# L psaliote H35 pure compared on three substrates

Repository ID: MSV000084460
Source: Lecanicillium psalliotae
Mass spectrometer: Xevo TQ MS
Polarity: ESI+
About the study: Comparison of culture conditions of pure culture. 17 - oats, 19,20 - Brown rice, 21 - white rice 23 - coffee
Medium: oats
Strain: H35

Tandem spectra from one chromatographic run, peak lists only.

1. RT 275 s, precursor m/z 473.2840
mz,intensity
81.0709,6
152.0565,5
194.1144,5
286.1404,7
301.1724,5
307.1559,5
330.0716,6
359.0366,6
373.1406,5
374.1207,9
378.2988,5
393.1440,5
407.3387,6
413.0721,5
433.1474,5
455.2401,6
455.2819,7
456.2728,8
456.2902,7
458.1767,5
458.2228,5
473.2834,100

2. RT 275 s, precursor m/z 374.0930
mz,intensity
207.0296,27
234.1124,23
245.0471,14
262.1116,9
263.0553,15
273.0392,16
290.0633,6
290.1380,13
291.0511,30
293.2485,31
310.2750,23
315.2071,11
318.0618,12
328.1201,15
340.1175,9
346.1270,100
347.1342,17
356.1108,22
356.2821,7
357.2853,6
358.1325,6
359.1576,8

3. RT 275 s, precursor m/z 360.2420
mz,intensity
113.0961,4
133.1010,4
241.2167,7
266.2478,29
267.2497,6
278.2480,56
279.2487,15
280.2616,13
284.2578,8
296.2580,100
297.2617,20
306.2429,5
307.2285,4
314.2688,45
315.2724,9
324.2533,21
325.2544,6
342.2639,71
343.2665,14

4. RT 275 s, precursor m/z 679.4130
mz,intensity
120.0843,42
132.0802,45
135.0466,67
144.0801,63
159.0919,100
248.0963,42
289.1321,41
300.1705,94
314.1378,42
336.2604,45
363.1706,71
364.1668,43
380.1987,90
381.2058,59
426.2545,43
478.0998,72
569.1161,67
643.3250,48
650.1763,62
663.2098,49
666.3069,51
679.4197,76

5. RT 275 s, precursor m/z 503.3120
mz,intensity
275.1722,10
278.0650,5
312.1223,9
318.0302,5
326.2061,6
341.1687,4
366.0620,4
372.2697,4
373.0608,4
379.0753,6
388.1154,6
389.1721,4
392.2232,4
418.0976,6
446.1337,4
456.3312,6
484.2397,11
485.2496,5
486.3076,5
487.1252,4
503.3092,100

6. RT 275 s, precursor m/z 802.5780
mz,intensity
180.0637,36
180.0997,38
237.1772,36
250.1076,36
439.1842,38
445.1244,50
446.1360,56
511.1312,55
577.2188,39
586.1818,42
612.1809,51
630.1540,66
641.2141,46
648.1929,38
652.2429,40
690.2088,83
703.1941,45
757.2368,36
767.1781,38
786.1734,100
786.2524,40
787.2802,55

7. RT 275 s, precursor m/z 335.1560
mz,intensity
165.9751,53
229.1309,33
234.0599,32
234.2240,69
240.0661,42
250.1253,42
251.1400,35
265.1135,41
293.1905,32
295.0537,65
296.1837,33
307.1995,100
310.0817,79
317.1057,31
318.1570,40
320.1112,90

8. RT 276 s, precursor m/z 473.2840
mz,intensity
136.0769,36
139.1090,31
218.1127,43
236.0914,63
237.1007,41
253.1572,31
281.1358,35
300.0850,44
329.0851,45
374.1202,60
374.1353,39
377.1706,43
382.2369,31
397.0541,39
399.1550,82
455.2182,70
455.2726,77
456.2075,30
456.2752,100
457.2855,57

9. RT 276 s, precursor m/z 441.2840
mz,intensity
84.0792,12
120.0792,12
140.0756,10
167.0351,22
182.0447,13
239.0713,9
250.1048,100
251.1106,21
284.0902,28
326.0723,9
326.1010,15
328.0527,11
330.0964,72
331.1034,11
380.1221,9
382.0921,10
397.1711,49
398.1730,9
423.2862,13
424.2156,12
424.2764,8
425.0840,9

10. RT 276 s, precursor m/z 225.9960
mz,intensity
119.0490,50
124.8956,43
138.0926,41
143.9592,36
157.0668,50
157.0774,40
159.1169,60
163.0029,57
165.0217,36
172.0956,44
173.1053,100
181.0757,45
183.0585,46
184.0822,40
185.0729,64
188.0627,64
197.1110,34
197.1294,33
200.0951,40
207.0236,37
208.0121,41
209.0710,94

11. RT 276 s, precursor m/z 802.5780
mz,intensity
86.0957,63
133.0640,40
135.0470,100
140.0752,47
194.1195,59
284.1374,44
288.1219,58
310.2165,42
321.1035,65
451.1563,45
545.1250,40
570.2587,51
587.1145,60
594.1414,59
595.1440,43
613.1555,59
645.2248,43
647.2214,77
673.1931,43
690.2256,93
691.2349,61
783.2823,43

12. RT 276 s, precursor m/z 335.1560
mz,intensity
124.0824,7
220.1332,9
221.1646,8
234.0753,18
234.2226,36
235.2377,8
236.0929,8
240.0664,8
262.1705,8
263.1680,19
276.9696,8
290.1453,20
291.1454,8
293.1864,27
295.0642,8
303.1984,8
307.2008,100
317.1571,8
317.1755,9
317.1896,14
321.1905,9
335.1583,12

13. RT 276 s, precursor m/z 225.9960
mz,intensity
117.0667,33
155.0845,22
173.1013,39
181.0773,25
183.1124,28
183.1223,30
184.1118,25
185.0658,31
185.0886,43
185.1290,22
186.0476,22
197.1346,25
198.1028,24
199.0739,31
199.1125,42
201.1264,42
208.0625,31
209.0688,100
211.0458,53
214.0981,23

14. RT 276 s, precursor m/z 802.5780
mz,intensity
109.0623,100
154.0638,47
180.0686,51
199.1745,52
321.1190,65
387.0897,48
394.1033,94
468.3028,49
505.1127,61
562.1075,56
566.1430,49
613.1533,52
623.1881,66
645.1827,61
647.2253,49
661.2313,65
668.1700,52
670.2106,54
704.1572,51
740.1993,79
769.1977,58
784.3699,91

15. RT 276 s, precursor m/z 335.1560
mz,intensity
177.0867,10
179.0779,10
223.0560,15
234.2211,50
240.1527,11
251.1392,10
263.1747,9
289.1917,10
290.0944,9
290.1329,18
293.1784,13
293.1935,18
294.1175,9
307.1996,100
308.2024,20
309.0697,13
317.0950,11
317.1890,9
320.0915,12
320.1116,12
320.1550,10
320.2506,10

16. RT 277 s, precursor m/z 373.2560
mz,intensity
159.0908,4
161.1064,5
174.1151,40
175.1177,6
231.1852,10
244.1928,27
245.2008,100
246.2040,20
302.1977,21
303.2023,5
358.2612,10

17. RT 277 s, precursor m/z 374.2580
mz,intensity
149.1064,4
159.0913,6
161.1062,5
174.1148,42
175.1181,9
231.1850,14
244.1931,27
245.2008,100
246.2040,23
302.1978,23
303.2021,7
358.2607,10
359.2644,4

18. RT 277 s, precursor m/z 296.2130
mz,intensity
148.0544,16
157.1031,10
207.1155,7
221.1336,9
226.1422,18
240.0917,9
253.1015,17
255.1138,10
267.1425,15
268.2627,10
269.0916,10
271.0522,9
277.1932,9
278.0788,10
278.2490,100
279.1730,8
279.2542,11
280.0979,7
280.2625,40
281.0918,16
285.1589,36
296.2142,25

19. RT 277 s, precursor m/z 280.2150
mz,intensity
81.0702,6
197.0967,4
201.0462,35
202.0478,10
236.2365,10
239.0842,5
262.1053,100
263.1100,21
264.1191,6
266.2482,5

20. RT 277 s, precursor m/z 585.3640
mz,intensity
216.1247,100
293.0764,24
302.1747,31
369.0945,27
371.2211,34
400.1577,25
415.1037,48
416.1073,35
428.1481,28
500.1448,24
520.0749,27
543.1669,23
544.1896,33
551.1431,40
551.1774,26
554.1607,29
566.2025,24
567.1582,24
568.1784,23
568.3024,25
569.1354,42
569.2767,24

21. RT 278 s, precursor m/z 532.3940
mz,intensity
120.0841,11
236.1471,72
237.1491,24
297.0777,11
309.0766,11
329.0899,12
342.1088,15
388.2528,15
431.2887,13
435.0686,34
436.0774,13
490.2297,12
491.2344,15
513.2536,12
513.3721,13
514.1699,11
514.3751,100
515.1602,11
515.3588,12
515.3882,16
516.3568,16
517.2266,13

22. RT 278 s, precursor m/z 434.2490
mz,intensity
155.0714,12
180.1032,5
192.1031,15
275.1750,100
276.1791,21
303.1714,16
321.1808,46
322.1829,9
372.1071,5
388.2583,13
417.2411,8
419.2545,5

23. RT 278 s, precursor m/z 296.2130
mz,intensity
195.1135,22
219.1160,16
227.1395,20
244.0554,24
251.1227,16
255.0768,18
268.0642,14
268.2637,13
271.0555,20
277.1953,16
278.2478,100
279.2531,19
280.2607,34
281.0676,15
282.0716,13
282.1014,13
285.1612,41
296.2111,67

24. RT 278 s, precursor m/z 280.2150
mz,intensity
183.0682,9
201.0447,100
202.0526,27
219.1977,11
221.0427,9
224.0293,16
235.0982,10
236.2382,22
238.1766,10
239.0794,18
240.0695,16
242.0273,25
243.0410,13
248.0813,9
252.0849,8
256.0678,15
261.0936,12
262.1091,69
262.2862,13
264.0768,11

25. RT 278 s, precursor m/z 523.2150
mz,intensity
86.0951,47
229.1672,48
300.1340,38
303.0907,61
332.1093,42
384.1392,54
452.2833,38
464.2592,45
464.2885,68
465.2552,41
480.1587,39
482.1975,45
488.0775,48
494.1716,44
494.1906,41
507.1678,40
508.1446,50
523.2181,100

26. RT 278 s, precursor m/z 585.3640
mz,intensity
86.1032,61
217.1188,51
267.0807,50
291.0559,62
365.1122,54
371.2120,50
389.1211,57
391.2143,57
415.1027,65
456.1110,71
456.1365,47
482.1496,50
486.2288,70
521.1912,52
531.1762,60
545.2739,52
566.1589,49
566.2763,47
568.1633,60
569.4071,78
570.2882,47
571.3036,100

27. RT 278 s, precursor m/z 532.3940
mz,intensity
150.0511,42
236.1467,63
291.1189,44
302.1278,42
338.1290,42
351.0874,64
356.0690,62
390.1252,46
391.2430,51
402.1269,44
435.0741,67
445.1409,45
462.2406,42
488.1938,56
494.2378,53
513.2567,77
514.3817,100
515.3913,76
516.1405,46
516.2153,42
518.2330,57

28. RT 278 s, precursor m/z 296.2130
mz,intensity
121.0840,49
148.0458,51
148.0670,42
189.0659,44
194.0564,83
242.0737,44
245.2034,48
251.1197,55
268.0710,46
272.0394,42
278.2328,64
278.2502,100
279.1046,49
280.0687,80
280.2586,66
281.1538,46
284.2282,72

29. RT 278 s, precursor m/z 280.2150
mz,intensity
187.1084,27
195.0766,30
198.0386,37
201.0434,100
207.1257,28
235.0875,54
238.0576,29
239.0723,27
241.0678,21
243.0472,81
252.0609,30
262.0900,23
262.1075,30
264.0707,41
265.1576,31
275.8733,28

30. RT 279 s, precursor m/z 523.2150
mz,intensity
178.0925,37
193.0424,41
306.2087,37
315.0485,36
335.1500,36
384.1512,38
422.1764,34
445.0599,35
463.2006,57
479.1426,41
480.3389,90
481.1841,68
481.2422,37
482.2574,45
487.1194,83
505.2021,33
505.2754,45
508.1342,65
508.2155,49
508.2452,47
508.3413,37
523.2095,100

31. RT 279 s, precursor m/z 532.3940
mz,intensity
135.0457,53
161.0992,45
163.0730,50
179.9869,50
248.1021,55
303.1730,86
370.1451,47
388.2515,51
400.1035,53
424.0588,44
432.2288,55
435.0731,42
514.3787,68
514.4097,83
515.3832,46
516.1377,48
530.3697,45
532.3953,100

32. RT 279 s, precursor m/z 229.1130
mz,intensity
160.0986,21
172.0989,100
173.1051,36

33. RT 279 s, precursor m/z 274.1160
mz,intensity
154.0863,6
187.1218,7
213.1383,14
241.1338,37
242.1346,7
259.1439,100
260.1454,11

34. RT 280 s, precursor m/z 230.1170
mz,intensity
160.0993,25
172.0986,100
173.1063,46
230.1148,23

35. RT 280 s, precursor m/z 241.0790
mz,intensity
159.0893,4
171.0900,7
174.1146,16
187.1251,6
199.1202,4
213.1373,30
229.1697,100
230.1724,10

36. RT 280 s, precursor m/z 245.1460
mz,intensity
159.0905,7
174.1147,32
175.1188,6
187.1252,5
206.0441,5
229.1694,100
230.1091,6
230.1737,21

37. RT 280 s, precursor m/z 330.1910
mz,intensity
133.0981,5
160.1012,14
200.1353,4
203.1348,4
231.1845,44
239.1158,6
242.2501,15
248.0867,4
250.0173,7
259.1418,20
269.1210,17
271.2167,100
272.2166,15
273.1655,4
283.2064,5
285.1810,5
286.2682,5
289.0980,5
299.1353,22
313.0644,7
314.0652,5
315.0503,4

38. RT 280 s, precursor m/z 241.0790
mz,intensity
170.0633,7
172.0892,8
174.1124,17
174.1268,7
187.1246,6
199.1149,16
201.0390,7
202.1384,7
213.1380,21
214.1093,6
215.0935,9
216.0755,6
223.1148,16
226.1002,9
227.0611,6
229.1690,100
230.1736,9

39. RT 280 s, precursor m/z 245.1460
mz,intensity
110.0702,13
154.0895,25
159.0903,10
174.1153,40
181.1054,7
203.1446,10
205.0971,9
206.0419,8
207.0786,9
217.1039,13
220.0980,7
220.1257,8
228.0641,7
228.1074,10
229.0994,12
229.1684,100
230.0453,12
230.1713,12
230.1827,12
231.1151,7
232.1206,13

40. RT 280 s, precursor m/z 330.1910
mz,intensity
158.0991,20
211.1471,20
216.0494,22
231.1852,44
242.2503,50
250.0163,88
259.1404,27
269.1195,29
269.1311,36
269.1875,20
271.2191,100
285.1714,25
285.1850,22
289.0734,32
290.0953,21
291.0460,27
292.1131,24
293.1918,27
299.1344,78
304.0895,21
311.1993,43
313.1978,20

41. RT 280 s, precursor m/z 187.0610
mz,intensity
75.0036,56
105.0669,60
115.0533,60
129.0655,49
131.0843,71
144.0857,75
145.0271,79
145.0624,43
145.0814,51
146.0615,51
156.0800,69
157.0683,90
158.0693,48
159.0408,90
159.0754,76
160.0769,56
161.0560,70
169.0076,70
172.0755,60
173.0246,52
173.1032,100
175.0737,96

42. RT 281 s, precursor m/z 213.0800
mz,intensity
115.0608,26
157.1042,38
158.0750,55
168.0859,45
169.0616,25
169.0790,70
171.0900,49
172.0950,39
175.0261,25
175.0524,36
184.1176,26
185.0885,64
186.0877,32
187.0716,28
187.0836,27
188.0590,42
188.0758,37
195.0548,100
197.0253,29
197.1374,26
198.0962,25
199.0737,25

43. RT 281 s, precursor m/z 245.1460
mz,intensity
154.0869,95
155.0868,14
172.0754,16
174.1086,45
174.1316,19
187.1252,14
188.0377,19
203.0747,18
203.1097,16
204.0312,14
204.0805,15
227.0373,17
229.0495,13
229.1110,18
229.1685,100
230.0793,20
230.1114,29
230.1752,27
231.0915,17
231.1149,21
232.1286,19
233.0927,17

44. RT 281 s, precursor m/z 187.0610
mz,intensity
121.0667,88
128.0621,45
129.0685,100
130.0766,41
131.0823,54
143.0772,63
145.0207,35
145.0686,82
146.0625,75
149.0260,42
158.0779,51
159.0798,63
159.1071,40
160.0740,47
161.0568,91
161.0919,90
162.0616,39
162.1318,35
167.0898,86
171.0765,53
172.0954,49
173.0597,54

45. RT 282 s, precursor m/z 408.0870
mz,intensity
206.0483,5
207.0293,18
217.0501,6
237.1004,5
245.0467,8
248.0745,4
263.0567,8
265.0953,4
268.0956,16
273.0413,9
290.0619,5
291.0507,18
296.0933,9
324.1096,5
324.1260,13
362.0948,8
363.1906,6
380.1136,100
381.1161,22
390.0973,13
390.2845,4
391.0960,5

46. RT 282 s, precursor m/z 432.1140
mz,intensity
140.0349,4
250.0708,22
274.0356,14
288.0836,8
303.0852,28
337.2145,6
354.0976,5
367.0763,5
371.1160,5
372.1041,6
373.2347,17
374.2423,4
382.0893,4
383.0749,5
387.1107,10
400.1029,100
401.1067,22
402.1106,5
415.1020,34
415.2410,4
416.1040,5

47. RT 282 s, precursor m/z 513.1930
mz,intensity
247.0955,10
248.0887,5
248.1028,8
249.0754,10
342.0965,6
452.1694,5
461.1230,5
478.1495,23
479.1341,100
480.1383,32
481.1405,4
495.1691,4
496.1612,33
497.1636,12

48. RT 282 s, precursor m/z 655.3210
mz,intensity
86.0965,15
197.1389,35
202.0427,16
310.1060,15
333.1471,16
345.0641,18
346.2592,20
358.1929,48
376.1953,100
377.1797,15
390.1005,16
391.0829,25
395.0571,18
425.0988,15
458.1586,15
481.1313,15
511.1818,26
525.3516,21
638.3348,16
639.1833,22
639.2544,26
640.3474,16

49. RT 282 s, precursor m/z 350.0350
mz,intensity
162.1273,5
190.1223,23
191.1255,6
204.1387,9
206.1534,16
232.1329,42
250.1431,24
251.1451,7
262.1784,5
267.0663,8
293.0930,4
304.0621,37
306.0764,9
331.2372,100
332.2399,34
333.2404,7
334.1245,15

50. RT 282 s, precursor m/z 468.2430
mz,intensity
192.1015,2
236.0918,3
265.1585,3
275.1740,22
276.1776,3
300.1260,5
303.1662,4
309.1622,6
321.1805,3
343.1673,2
353.2252,3
353.2403,2
355.1637,10
356.1650,3
409.2569,8
410.2592,2
451.1091,3
451.2140,2
451.2356,5
451.2679,2
453.2617,3
468.2492,100

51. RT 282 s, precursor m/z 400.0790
mz,intensity
253.2143,4
278.2473,26
279.2495,7
280.2640,16
295.2260,10
296.2583,32
297.2623,5
306.2437,13
314.2661,5
320.2571,16
324.2518,26
325.2548,7
338.2693,11
342.2639,37
343.2659,9
356.2783,12
360.2755,5
366.2626,6
384.2750,100
385.2776,22

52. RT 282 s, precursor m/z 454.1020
mz,intensity
167.0615,56
217.0791,12
243.0633,28
263.1427,16
265.1530,16
273.0573,13
281.1521,19
300.1264,14
308.0965,11
329.0287,12
353.2119,14
419.2597,13
421.2751,19
422.0962,12
423.0850,11
435.3203,100
436.2864,15
436.3198,36
437.2400,12
437.2723,34
437.3307,14
439.2769,22

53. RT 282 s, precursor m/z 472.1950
mz,intensity
105.0702,19
265.1560,100
281.1491,26
288.0476,45
300.1246,27
301.1788,30
317.1785,27
343.1767,23
345.2035,25
367.1765,41
374.1174,27
374.2519,19
409.1835,20
415.0911,19
430.2055,28
443.0821,37
453.2671,34
454.2077,26
455.2783,54
456.2610,19
457.2932,26
472.2000,77

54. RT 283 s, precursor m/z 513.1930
mz,intensity
135.0438,14
293.1627,18
301.1386,15
323.0993,15
334.1788,17
380.1151,14
431.1513,13
436.1067,15
439.2858,14
452.1709,17
471.1855,30
478.1511,21
479.1345,100
480.1347,29
484.1770,16
495.2950,20
496.1516,30
496.2920,31
496.3625,23
497.2492,17
497.2770,24
513.1859,47

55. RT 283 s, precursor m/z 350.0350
mz,intensity
190.1220,24
204.1388,9
206.1531,14
224.0795,7
232.1333,51
236.0971,9
239.1076,9
250.1440,23
251.1419,8
267.0608,19
291.0973,7
293.0968,7
304.0662,54
306.0800,14
321.0760,16
322.0829,10
323.0891,12
331.2381,100
332.1488,6
332.2395,38
334.1325,13
335.0955,7

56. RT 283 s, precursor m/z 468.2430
mz,intensity
180.1021,2
192.1031,2
211.1111,2
265.1540,2
275.1739,6
303.1667,2
309.1603,25
310.1533,2
310.1696,2
321.1825,16
327.2155,14
328.2097,2
328.2249,4
329.2297,2
337.1513,12
353.2280,2
355.1660,3
409.2536,5
425.2668,3
451.2538,2
453.2639,7
468.2487,100

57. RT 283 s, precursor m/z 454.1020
mz,intensity
225.1209,9
251.1439,6
281.1606,6
283.1679,9
300.1203,6
317.1772,6
341.1862,6
353.2051,7
357.2054,7
375.0872,6
377.2602,7
392.2680,6
397.0853,7
409.1587,6
411.1030,8
419.2577,7
421.2735,13
435.2456,9
435.3210,100
436.3224,26
437.2634,31
439.2831,16

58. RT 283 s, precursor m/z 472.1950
mz,intensity
145.0999,25
257.2001,34
265.1517,30
288.0566,27
299.1635,26
300.1130,25
301.1770,61
302.1800,41
308.1705,32
309.0837,58
317.1749,37
341.0012,31
361.1858,26
369.1501,29
411.2367,27
433.1989,93
434.0238,37
453.2613,82
454.2610,49
454.2829,38
455.2790,100
456.2754,45

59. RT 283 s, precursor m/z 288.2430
mz,intensity
106.0848,88
165.0330,38
205.0521,100
206.0502,24
207.1179,23
221.1292,31
228.0703,27
243.0622,28
246.0235,29
259.0979,27
260.1211,25
270.1132,24
271.1389,24
272.0422,32
272.0923,53
272.1205,24
272.1578,24

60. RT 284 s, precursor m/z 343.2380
mz,intensity
159.0910,5
161.1051,4
174.1140,58
231.1851,12
238.0881,5
244.1927,54
245.2007,100
246.2036,15
256.0995,5
257.1627,6
266.0791,8
271.2186,8
272.1868,31
273.1961,5
274.1666,17
280.2628,4
284.0925,19
285.2296,14
296.2627,6
325.2634,6
326.2675,18
330.2338,5

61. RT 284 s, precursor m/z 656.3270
mz,intensity
523.2326,34
596.2612,100

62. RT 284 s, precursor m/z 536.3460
mz,intensity
86.0960,8
104.1080,27
120.0789,6
184.0726,100
185.0769,10
250.1056,17
289.1298,7
304.0719,10
304.0877,10
342.0967,6
346.1166,8
346.1329,10
347.1512,6
358.1636,12
359.1687,7
384.1426,75
385.1519,16
392.1168,8
436.2346,6
518.3240,47
519.3267,16
521.2952,6

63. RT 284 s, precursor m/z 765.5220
mz,intensity
85.0292,18
109.0301,7
121.1023,8
135.0419,5
147.1146,8
157.1006,19
159.1237,5
197.1288,4
213.1408,5
248.0933,6
253.1944,100
254.1980,18
255.2068,4
271.2062,23
379.2896,6
579.3016,5
579.3221,11
